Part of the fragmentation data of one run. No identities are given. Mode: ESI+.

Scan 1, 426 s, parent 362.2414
90.977:278
158.970:308
226.951:229
249.149:239
265.113:234
268.272:239
268.725:209
278.887:333
296.863:273
297.178:204
301.147:244
305.167:273
360.371:253
362.241:999

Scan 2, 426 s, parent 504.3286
89.070:51
95.044:56
151.076:42
182.100:47
196.096:44
269.202:38
269.238:45
277.182:44
279.153:45
288.210:54
293.202:46
309.206:41
325.205:37
366.277:44
367.917:37
372.858:44
427.303:88
427.342:43
428.310:47
428.360:58
441.333:47
443.338:50
454.245:62
468.781:49
482.347:63
493.164:36
501.358:41
501.372:39
501.793:48
502.330:39
502.378:48
502.413:50
504.325:999

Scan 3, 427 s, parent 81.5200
79.020:999

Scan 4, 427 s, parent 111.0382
79.021:590
88.022:287
90.903:287
91.024:475
91.075:180
97.008:532
97.029:573
98.958:369
100.013:999
100.960:401
101.006:221
106.010:377
107.011:434
108.911:213

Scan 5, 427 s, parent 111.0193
78.000:972
79.017:999
88.023:786
91.127:160
97.955:613
100.010:813
100.034:786
101.008:706

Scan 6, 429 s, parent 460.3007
140.111:57
151.093:46
171.089:73
187.092:75
200.125:47
211.213:82
212.208:73
221.134:84
225.108:80
227.128:56
229.227:82
243.200:77
267.002:70
309.111:70
309.192:54
313.106:46
334.224:71
338.260:66
347.162:71
370.310:77
379.346:56
382.165:53
383.263:102
384.276:73
385.292:50
397.334:64
401.303:54
442.333:54
443.363:59
450.325:49
458.304:88
458.428:87
460.301:999

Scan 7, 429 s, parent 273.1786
110.102:109
152.090:190
215.097:35
230.219:215
232.926:183
234.119:225
268.129:148
273.181:999

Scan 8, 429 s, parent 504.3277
155.072:188
171.136:282
174.064:229
175.021:166
185.123:255
213.163:206
222.150:251
225.093:246
233.121:206
250.108:179
255.217:237
267.162:220
273.118:233
273.180:430
274.186:179
287.167:179
291.191:206
299.209:161
304.152:278
323.098:197
336.196:237
339.202:179
367.238:220
415.265:184
418.373:170
419.289:206
423.239:273
426.969:197
441.228:197
445.314:175
462.237:166
465.301:246
488.306:273
502.327:551
502.449:224
504.323:999

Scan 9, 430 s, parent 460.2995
133.089:71
153.051:72
161.014:66
164.150:61
175.098:90
211.125:77
223.070:75
229.220:55
232.128:90
240.153:48
247.227:75
269.130:50
269.250:61
270.182:113
285.006:75
285.248:65
298.108:64
309.199:86
317.179:61
348.133:62
349.211:62
374.870:82
383.290:58
384.278:120
384.327:57
387.713:58
392.205:48
397.338:51
399.212:80
420.219:66
439.311:55
441.337:57
443.354:84
457.367:53
458.307:105
460.299:999

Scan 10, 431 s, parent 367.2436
156.033:380
173.008:405
179.102:223
199.146:380
210.065:413
216.919:223
223.136:405
228.200:355
247.086:512
277.079:297
279.230:190
281.242:322
303.181:380
327.189:421
337.287:413
339.165:479
344.180:297
346.176:190
350.339:652
351.316:355
365.125:347
365.154:339
365.263:446
365.314:157
367.247:999

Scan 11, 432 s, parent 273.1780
98.106:333
158.955:264
217.162:305
229.073:291
233.069:312
247.083:284
251.040:368
251.100:430
273.177:999

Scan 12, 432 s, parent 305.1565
107.968:144
111.118:150
147.120:150
232.171:155
265.068:33
303.188:136
305.160:999

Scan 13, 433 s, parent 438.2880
99.085:163
109.067:182
129.054:223
142.938:121
177.108:204
227.045:163
233.073:125
242.925:125
243.207:185
250.178:95
255.841:170
259.233:114
303.314:189
337.201:174
353.248:87
361.279:151
366.335:178
369.171:204
371.166:98
376.314:178
379.133:95
397.188:129
404.300:223
419.180:136
423.294:163
435.019:91
436.290:140
438.285:999

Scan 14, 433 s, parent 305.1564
263.926:999
285.188:890

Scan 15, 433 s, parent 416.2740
80.052:82
119.089:82
133.973:83
141.053:70
150.129:176
177.115:121
189.112:91
195.181:103
199.158:49
231.096:51
245.176:69
267.218:57
339.283:98
339.320:75
342.256:60
343.243:86
359.300:69
396.380:70
397.391:55
414.013:103
414.254:67
414.297:60
414.398:76
414.698:39
416.274:999

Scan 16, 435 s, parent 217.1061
80.947:126
137.135:163
173.110:202
217.105:999

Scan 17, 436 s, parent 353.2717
80.952:181
89.009:176
96.018:156
99.062:357
101.037:142
103.058:159
111.115:167
111.136:128
113.077:123
129.083:181
131.088:114
149.101:159
152.080:198
157.111:106
181.084:120
181.121:112
185.164:145
194.092:167
195.101:193
212.095:156
218.916:114
241.877:84
303.183:142
311.235:134
311.277:87
311.302:128
312.690:87
313.295:176
314.294:117
331.306:550
332.303:257
337.297:123
349.300:142
351.217:131
351.343:290
353.267:999

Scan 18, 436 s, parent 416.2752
107.083:137
143.071:477
150.127:541
163.114:440
169.002:330
175.106:385
193.029:641
193.195:385
217.080:422
233.069:367
236.162:586
261.129:266
305.222:376
329.211:220
339.275:422
373.176:403
393.341:302
397.350:312
414.057:513
414.280:550
416.275:999

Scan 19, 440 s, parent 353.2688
97.062:36
97.100:34
100.076:36
101.048:61
109.095:43
113.083:33
117.074:42
121.097:37
127.090:35
147.081:35
152.081:68
153.088:33
158.967:42
170.151:31
181.081:73
181.103:34
181.191:32
193.195:50
219.205:34
268.262:34
300.039:48
303.309:34
305.250:32
313.298:37
317.215:36
320.249:32
331.258:37
331.302:148
332.300:61
338.345:122
338.399:40
348.100:32
349.310:42
351.203:38
351.252:71
353.267:999

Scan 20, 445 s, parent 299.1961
109.094:194
256.219:43
257.252:245
258.160:136
281.242:163
282.111:124
299.195:999

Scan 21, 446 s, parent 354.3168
86.104:207
95.081:177
97.099:219
99.061:177
111.067:185
114.078:200
117.071:226
121.076:185
131.090:185
135.115:223
147.081:253
149.091:211
157.136:215
158.968:196
162.064:256
208.913:211
215.053:200
217.036:185
219.143:204
227.125:196
287.195:189
303.313:192
310.309:275
311.306:256
313.300:181
319.306:181
324.265:185
331.302:332
331.371:207
332.303:434
333.296:366
334.414:196
337.295:207
338.342:845
339.329:181
354.320:999

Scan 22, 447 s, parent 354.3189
90.057:281
95.084:234
97.104:290
99.063:298
101.022:242
101.042:221
111.113:281
113.081:415
128.104:238
129.068:225
132.113:190
137.126:195
147.089:272
158.978:225
175.090:195
181.140:195
198.190:221
213.210:225
215.184:208
226.221:229
251.195:203
275.280:264
288.924:216
295.283:415
303.320:311
313.287:195
321.314:346
331.305:744
332.306:324
332.335:264
335.740:268
337.310:195
338.340:830
339.298:195
339.337:277
354.317:999

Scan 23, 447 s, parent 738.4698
102.066:31
129.050:25
133.081:36
163.110:30
193.123:27
199.121:34
221.122:38
221.163:33
252.117:27
287.093:26
326.898:25
383.287:28
383.957:29
387.295:37
399.225:26
435.217:28
487.308:25
529.673:40
540.676:27
642.414:34
655.346:32
669.190:33
672.897:31
716.753:36
723.696:29
729.796:33
734.447:30
735.494:88
735.808:28
736.498:31
738.473:999

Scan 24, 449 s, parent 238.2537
85.103:923
95.084:479
99.113:260
113.138:999
123.119:395
127.147:462
128.151:487
133.091:420
137.128:470
141.164:336
195.117:277
195.145:462
197.227:227
213.080:512
219.043:411
232.089:420
233.079:470

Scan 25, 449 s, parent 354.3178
90.975:221
99.059:289
100.998:244
109.100:221
111.118:212
113.078:294
119.833:249
123.123:217
124.048:226
127.095:244
131.067:226
151.159:244
155.102:221
163.148:258
171.123:235
179.078:212
197.205:221
217.156:289
233.227:325
251.280:258
267.253:231
282.265:303
290.892:235
292.072:262
293.279:262
303.304:217
310.304:226
313.170:235
313.289:719
314.304:226
331.305:999
332.303:298
336.185:221
338.278:249
338.347:773
349.323:212

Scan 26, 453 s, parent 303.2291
107.070:633
123.117:450
237.109:605
262.188:281
281.179:900
291.188:999
301.151:816

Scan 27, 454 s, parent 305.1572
91.056:130
119.899:117
140.045:200
216.890:88
219.167:182
259.242:106
305.157:999

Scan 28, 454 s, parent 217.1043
106.097:86
153.939:83
158.970:156
171.071:95
203.146:92
207.139:220
210.158:131
217.107:999

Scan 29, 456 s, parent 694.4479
101.064:141
129.985:134
226.956:224
253.183:124
271.014:124
275.092:129
305.139:136
305.873:122
311.306:119
331.193:139
389.240:134
389.306:143
420.897:151
424.897:124
430.261:143
493.297:170
506.333:156
549.425:124
567.816:126
579.326:143
628.343:224
628.398:391
628.667:146
628.839:136
628.911:289
629.402:204
650.416:265
658.401:151
683.958:151
691.940:129
692.395:119
692.469:182
694.448:999

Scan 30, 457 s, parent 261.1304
181.055:93
191.928:44
207.131:98
222.183:75
247.133:98
261.133:999

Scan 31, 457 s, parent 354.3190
90.041:176
93.069:183
95.085:165
97.102:198
99.062:205
101.044:208
111.116:162
113.081:237
117.073:205
118.079:205
131.083:205
179.190:176
216.932:158
220.945:147
226.955:212
288.934:162
296.286:255
297.285:216
303.279:172
303.306:151
309.304:180
311.296:183
312.294:147
313.214:219
313.288:305
313.301:172
314.291:223
321.269:162
331.304:999
332.318:280
333.290:230
334.339:162
336.327:201
338.343:169
349.314:183
354.321:862

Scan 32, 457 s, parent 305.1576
107.071:141
163.046:144
239.090:156
248.129:83
263.195:40
272.169:161
303.234:131
305.159:999

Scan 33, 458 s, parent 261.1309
135.140:22
217.145:98
220.915:71
222.073:86
259.178:57
261.133:999

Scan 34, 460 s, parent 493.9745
109.063:266
112.097:195
183.069:371
203.134:295
235.161:233
246.152:205
266.849:190
309.090:190
309.276:233
313.272:262
367.158:185
383.212:190
426.283:195
438.765:347
448.284:257
453.342:228
460.275:181
472.831:190
488.504:185
492.320:404
493.975:999

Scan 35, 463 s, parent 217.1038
133.968:115
158.965:203
197.960:212
199.132:112
217.105:999

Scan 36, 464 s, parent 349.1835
113.101:300
149.145:283
157.086:241
158.930:158
189.041:254
193.195:183
195.072:191
212.977:171
226.211:171
294.123:150
309.175:225
316.301:266
321.312:229
327.884:96
335.175:54
347.263:358
349.184:999

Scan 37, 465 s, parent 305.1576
89.126:66
91.055:97
185.216:62
214.869:92
231.120:64
251.160:133
259.158:107
261.139:78
286.227:74
287.788:97
289.259:105
303.171:100
303.233:42
305.157:999

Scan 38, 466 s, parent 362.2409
85.110:102
90.975:112
122.101:104
159.013:49
164.199:12
203.117:94
226.955:136
239.842:65
254.842:75
273.056:87
318.848:59
321.683:55
327.189:57
333.657:71
360.152:49
362.242:999

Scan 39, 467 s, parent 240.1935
81.068:335
95.102:90
139.109:245
177.139:407
181.159:299
222.185:209
240.195:999

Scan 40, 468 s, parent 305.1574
175.153:91
263.177:96
265.162:68
288.728:30
303.012:51
303.327:63
305.157:999

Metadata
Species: Homo sapiens
Mass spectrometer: maXis
Extract: ethanol-water (1:1)
Time: 4 months after first collection (Time2)
Material: phone surface swab
Method: maXis Impact, ESI positive
Title: Trace detection 10 volunteers 4 months later Time2
